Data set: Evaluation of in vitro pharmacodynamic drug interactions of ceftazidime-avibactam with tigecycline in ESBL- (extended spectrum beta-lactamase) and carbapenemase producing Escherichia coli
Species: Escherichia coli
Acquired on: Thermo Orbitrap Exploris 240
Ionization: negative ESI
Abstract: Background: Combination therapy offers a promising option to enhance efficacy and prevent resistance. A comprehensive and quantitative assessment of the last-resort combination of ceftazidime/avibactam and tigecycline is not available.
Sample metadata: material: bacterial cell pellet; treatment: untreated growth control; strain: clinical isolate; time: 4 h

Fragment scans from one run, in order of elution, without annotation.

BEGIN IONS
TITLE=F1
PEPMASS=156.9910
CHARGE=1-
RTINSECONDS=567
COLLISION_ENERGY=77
59.0139 999
112.9229 41
END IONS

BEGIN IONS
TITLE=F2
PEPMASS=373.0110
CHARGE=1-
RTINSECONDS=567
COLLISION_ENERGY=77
59.0140 999
60.7013 176
68.7969 173
80.2346 203
103.2441 172
127.0017 759
141.0174 518
178.6580 198
END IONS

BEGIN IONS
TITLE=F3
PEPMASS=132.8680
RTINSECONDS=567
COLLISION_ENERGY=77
41.6592 49
49.2269 52
79.7579 62
95.1108 57
132.8680 999
END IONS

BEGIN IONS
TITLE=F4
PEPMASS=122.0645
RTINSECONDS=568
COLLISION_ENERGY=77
61.9885 90
76.0316 999
122.0646 289
END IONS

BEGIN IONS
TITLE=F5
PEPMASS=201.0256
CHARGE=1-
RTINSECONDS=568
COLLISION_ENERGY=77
52.9866 20
59.0139 999
157.0361 67
201.0272 24
END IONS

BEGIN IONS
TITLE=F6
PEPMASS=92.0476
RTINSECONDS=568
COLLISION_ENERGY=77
65.0150 55
75.8906 58
92.0477 999
END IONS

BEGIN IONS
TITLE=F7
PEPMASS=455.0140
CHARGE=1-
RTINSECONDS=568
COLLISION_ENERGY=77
59.0141 999
91.1125 383
127.0014 636
141.0171 620
382.0459 353
END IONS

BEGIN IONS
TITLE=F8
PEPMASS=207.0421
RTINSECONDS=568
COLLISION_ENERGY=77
47.9003 27
53.0675 42
61.9884 999
76.0318 60
101.9821 42
122.0646 94
137.0560 31
END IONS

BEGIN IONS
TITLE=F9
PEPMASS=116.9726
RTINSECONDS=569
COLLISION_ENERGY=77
59.0141 999
71.8986 392
99.9261 958
END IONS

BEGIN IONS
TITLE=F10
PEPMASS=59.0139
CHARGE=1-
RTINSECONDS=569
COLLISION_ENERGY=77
45.1144 246
59.0139 999
END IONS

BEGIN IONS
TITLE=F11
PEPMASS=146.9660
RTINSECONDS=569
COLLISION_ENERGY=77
45.9935 40
61.9884 999
END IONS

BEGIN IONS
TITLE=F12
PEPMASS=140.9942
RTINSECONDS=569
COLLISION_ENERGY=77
59.0139 999
END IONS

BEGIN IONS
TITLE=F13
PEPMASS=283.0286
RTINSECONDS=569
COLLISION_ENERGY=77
59.0139 999
127.0503 172
157.8022 174
187.1120 210
201.0258 585
END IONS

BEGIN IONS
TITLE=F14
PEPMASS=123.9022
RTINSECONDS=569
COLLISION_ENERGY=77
46.5046 76
89.8055 67
123.9024 999
END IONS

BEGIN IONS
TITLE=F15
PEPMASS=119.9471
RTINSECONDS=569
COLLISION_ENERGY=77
42.0085 92
46.9374 74
61.9885 999
77.9697 137
END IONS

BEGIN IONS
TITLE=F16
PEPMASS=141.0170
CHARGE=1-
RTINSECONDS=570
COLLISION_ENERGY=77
59.0139 999
END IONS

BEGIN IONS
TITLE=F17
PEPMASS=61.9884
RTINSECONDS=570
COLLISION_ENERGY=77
45.9935 83
61.9885 999
END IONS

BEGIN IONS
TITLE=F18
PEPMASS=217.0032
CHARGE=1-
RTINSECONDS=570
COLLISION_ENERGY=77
59.0139 999
174.9932 343
177.0433 38
217.0027 112
END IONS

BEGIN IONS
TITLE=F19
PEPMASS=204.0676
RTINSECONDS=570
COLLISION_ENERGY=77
53.2097 95
76.0317 653
94.3721 100
122.0644 999
END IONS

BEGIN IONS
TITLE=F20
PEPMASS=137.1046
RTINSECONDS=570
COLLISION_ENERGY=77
40.3354 93
44.3166 96
65.0126 96
137.1048 999
END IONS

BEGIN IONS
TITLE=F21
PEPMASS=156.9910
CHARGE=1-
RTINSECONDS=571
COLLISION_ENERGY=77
54.0458 35
58.9545 31
59.0139 999
112.9227 59
END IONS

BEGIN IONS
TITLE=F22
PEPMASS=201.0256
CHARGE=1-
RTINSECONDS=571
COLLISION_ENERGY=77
59.0139 999
90.4011 28
125.5088 27
157.0360 56
201.0254 46
END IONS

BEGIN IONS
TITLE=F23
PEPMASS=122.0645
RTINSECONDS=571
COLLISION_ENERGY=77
61.9885 163
76.0316 999
106.0320 40
122.0648 147
END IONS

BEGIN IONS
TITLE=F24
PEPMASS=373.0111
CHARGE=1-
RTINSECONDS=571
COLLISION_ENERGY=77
59.0140 999
127.0014 766
132.8318 297
141.0174 622
184.8373 286
267.7493 293
316.7643 245
END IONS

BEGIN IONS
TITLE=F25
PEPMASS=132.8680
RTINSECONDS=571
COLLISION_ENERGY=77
42.1497 39
54.1087 51
54.5110 41
67.1926 37
116.9266 38
119.1988 37
132.8679 999
END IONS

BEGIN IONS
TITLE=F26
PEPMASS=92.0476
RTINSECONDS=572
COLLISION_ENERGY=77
62.0301 56
65.0147 79
92.0476 999
END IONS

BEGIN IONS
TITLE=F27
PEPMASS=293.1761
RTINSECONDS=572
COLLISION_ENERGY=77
52.9965 127
220.1465 758
221.1551 999
236.1068 678
281.0916 135
END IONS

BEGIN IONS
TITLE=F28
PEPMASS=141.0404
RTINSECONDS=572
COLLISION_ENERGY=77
59.0139 999
END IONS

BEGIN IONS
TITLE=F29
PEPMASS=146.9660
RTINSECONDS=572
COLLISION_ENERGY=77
45.9935 38
61.9885 999
END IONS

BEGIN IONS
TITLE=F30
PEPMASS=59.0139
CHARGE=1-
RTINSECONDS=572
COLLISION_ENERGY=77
59.0139 999
END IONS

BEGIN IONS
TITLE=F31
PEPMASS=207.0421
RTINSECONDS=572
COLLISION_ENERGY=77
61.9885 999
76.0316 41
104.1374 32
122.0646 140
END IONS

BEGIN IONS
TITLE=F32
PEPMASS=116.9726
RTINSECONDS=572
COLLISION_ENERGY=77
42.8736 500
76.6271 372
99.9262 999
END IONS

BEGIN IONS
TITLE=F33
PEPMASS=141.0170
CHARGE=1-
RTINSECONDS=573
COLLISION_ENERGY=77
59.0139 999
END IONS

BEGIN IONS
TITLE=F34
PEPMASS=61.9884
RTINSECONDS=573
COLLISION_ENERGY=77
45.9935 80
61.9885 999
END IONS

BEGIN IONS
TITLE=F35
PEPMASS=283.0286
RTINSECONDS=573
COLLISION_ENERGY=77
59.0139 999
61.0558 191
201.0258 447
212.7727 206
END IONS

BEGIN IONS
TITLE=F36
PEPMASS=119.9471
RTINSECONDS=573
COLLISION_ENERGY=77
61.9885 999
77.9697 85
119.9464 85
END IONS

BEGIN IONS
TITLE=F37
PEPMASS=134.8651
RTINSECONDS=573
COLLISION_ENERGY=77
40.3451 38
40.9871 36
58.9641 42
69.6234 33
77.6970 36
97.3263 36
134.8656 999
END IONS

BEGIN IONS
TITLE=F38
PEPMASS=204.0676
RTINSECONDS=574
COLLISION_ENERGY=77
50.0257 124
76.0316 645
102.0570 147
122.0642 999
153.0181 131
181.0097 200
END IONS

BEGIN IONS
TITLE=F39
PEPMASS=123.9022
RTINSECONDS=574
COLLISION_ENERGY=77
48.8849 50
60.8074 68
64.4873 55
92.1989 49
94.7011 51
123.9022 999
END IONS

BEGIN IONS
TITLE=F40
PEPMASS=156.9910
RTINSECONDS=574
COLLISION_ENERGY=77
41.9779 32
48.0328 35
59.0139 999
112.9230 38
END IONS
